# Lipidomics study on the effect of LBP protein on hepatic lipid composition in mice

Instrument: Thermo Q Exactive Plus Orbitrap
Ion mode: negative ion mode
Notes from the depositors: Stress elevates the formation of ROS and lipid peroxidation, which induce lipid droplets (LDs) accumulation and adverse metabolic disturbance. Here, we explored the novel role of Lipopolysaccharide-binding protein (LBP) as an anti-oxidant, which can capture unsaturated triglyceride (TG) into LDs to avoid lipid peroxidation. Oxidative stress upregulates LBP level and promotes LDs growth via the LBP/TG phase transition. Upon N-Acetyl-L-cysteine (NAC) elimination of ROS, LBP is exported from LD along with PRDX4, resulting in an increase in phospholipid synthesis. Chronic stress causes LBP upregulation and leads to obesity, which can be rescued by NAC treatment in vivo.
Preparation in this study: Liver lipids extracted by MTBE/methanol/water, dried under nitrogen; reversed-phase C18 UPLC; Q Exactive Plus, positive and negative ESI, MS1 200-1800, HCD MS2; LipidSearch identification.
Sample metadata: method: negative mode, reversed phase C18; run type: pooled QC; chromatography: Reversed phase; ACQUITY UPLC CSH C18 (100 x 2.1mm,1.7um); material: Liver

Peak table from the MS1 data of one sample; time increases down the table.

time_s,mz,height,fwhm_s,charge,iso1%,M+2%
953,1523.9849,8.9e4,8,1,87,86
954,255.8203,8.0e4,10,-,-,-
956,394.8880,1.4e5,10,-,-,-
956,299.9169,1.2e5,14,-,-,-
956,919.7397,1.1e5,8,-,-,-
957,810.7074,5.2e5,6,1,57,41
957,260.7701,5.1e5,8,-,-,-
957,248.9591,2.9e5,10,-,-,-
957,837.7257,2.7e5,6,1,59,-
957,1463.9890,2.7e5,8,1,89,46
957,836.7228,2.6e5,4,-,-,-
957,316.9456,2.6e5,8,-,-,-
957,242.9416,1.6e5,10,-,-,-
957,367.9040,1.5e5,8,-,-,-
957,239.9011,1.4e5,12,-,-,-
957,384.9329,1.3e5,8,-,-,-
957,310.9290,1.2e5,10,-,-,-
957,333.1331,1.1e5,12,-,-,-
957,378.9159,1.1e5,10,-,-,-
957,256.9531,1.0e5,12,-,-,-
957,377.0832,9.5e4,12,-,-,-
957,326.9011,8.9e4,11,-,-,-
957,452.9200,8.4e4,7,-,-,-
957,209.8319,8.3e4,7,-,-,-
958,352.7051,7.9e5,7,-,-,-
958,354.7021,6.8e5,7,1,9,58
958,262.7670,6.7e5,7,1,6,60
958,444.6403,5.4e5,8,-,-,-
958,276.7973,4.3e5,8,-,-,-
958,446.6373,3.1e5,8,1,12,69
958,207.8350,2.6e5,8,-,-,-
958,211.8809,2.5e5,8,-,-,-
958,205.8379,2.4e5,8,-,-,-
958,380.7117,1.6e5,7,-,-,-
958,266.7624,1.5e5,7,-,-,-
958,494.1026,1.4e5,8,-,-,-
958,492.1059,1.3e5,8,-,-,-
958,219.8434,1.0e5,11,-,-,-
958,358.6980,9.2e4,7,-,-,-
958,252.7760,7.8e4,12,-,-,-
960,1373.9401,1.5e5,7,1,98,38
960,257.8173,8.8e4,10,-,-,-
961,1541.9564,1.7e5,8,1,79,46
961,469.0180,9.1e4,17,-,-,-
961,872.7660,7.2e4,8,1,82,-
962,239.0578,9.3e5,5,-,-,-
962,313.0763,8.3e5,5,-,-,-
962,1399.9563,7.9e5,9,1,79,38
962,224.0254,2.5e5,5,-,-,-
962,297.0449,2.5e5,5,-,-,-
962,823.7509,9.3e4,11,-,-,-
964,712.4826,3.0e5,12,2,96,-
964,1188.8545,2.8e5,7,2,143,-
964,1201.8620,1.9e5,7,2,154,-
964,1163.8478,1.7e5,12,2,146,-
964,362.9963,1.4e5,8,2,41,-
964,363.2472,1.3e5,8,-,-,-
964,1175.8466,8.3e4,15,2,164,-
967,738.4982,8.1e5,10,2,89,-
967,1499.9847,3.9e5,8,1,85,-
967,1504.0164,2.3e5,8,1,65,34
967,1151.8470,1.8e5,8,2,141,-
967,1138.8400,8.9e4,8,2,138,-
968,1164.8517,2.2e5,12,2,96,-
971,1000.8305,4.6e5,5,1,67,29
971,1176.8542,2.8e5,15,2,119,-
971,1190.8664,2.0e5,12,-,-,-
971,586.6855,1.7e5,15,-,-,-
971,751.5057,1.3e5,8,2,76,-
971,947.7301,1.1e5,5,-,-,-
971,723.4747,1.1e5,12,-,-,-
971,1191.3678,9.7e4,11,-,-,-
971,224.8017,9.0e4,23,-,-,-
971,219.8898,9.0e4,16,-,-,-
971,221.8867,8.9e4,18,-,-,-
971,849.7689,7.5e4,14,-,-,-
971,1439.9866,7.4e4,8,1,80,46
972,239.0578,8.3e5,5,-,-,-
972,974.8136,6.5e5,10,1,75,28
972,313.0763,6.1e5,5,-,-,-
972,789.6211,2.8e5,5,1,44,-
972,224.0255,2.3e5,8,-,-,-
972,297.0450,2.1e5,8,-,-,-
972,737.5893,2.0e5,5,-,-,-
972,225.0233,1.7e5,4,-,-,-
972,732.4982,8.4e4,6,2,98,-
972,315.0731,7.2e4,11,-,-,-
973,1466.0041,8.1e4,7,1,119,59
975,875.7088,3.4e5,5,1,75,-
975,823.6782,1.7e5,8,1,65,-
975,256.9532,1.5e5,90,-,-,-
975,805.6186,1.0e5,53,-,-,-
975,384.9329,7.9e4,11,-,-,-
975,310.9288,7.8e4,12,-,-,-
976,316.9457,2.3e5,11,-,-,-
976,262.8780,9.6e4,4,-,-,-
978,262.7670,7.2e5,12,-,-,-
978,260.7700,5.8e5,29,-,-,-
978,207.8350,5.7e5,8,-,-,-
978,205.8379,4.9e5,15,-,-,-
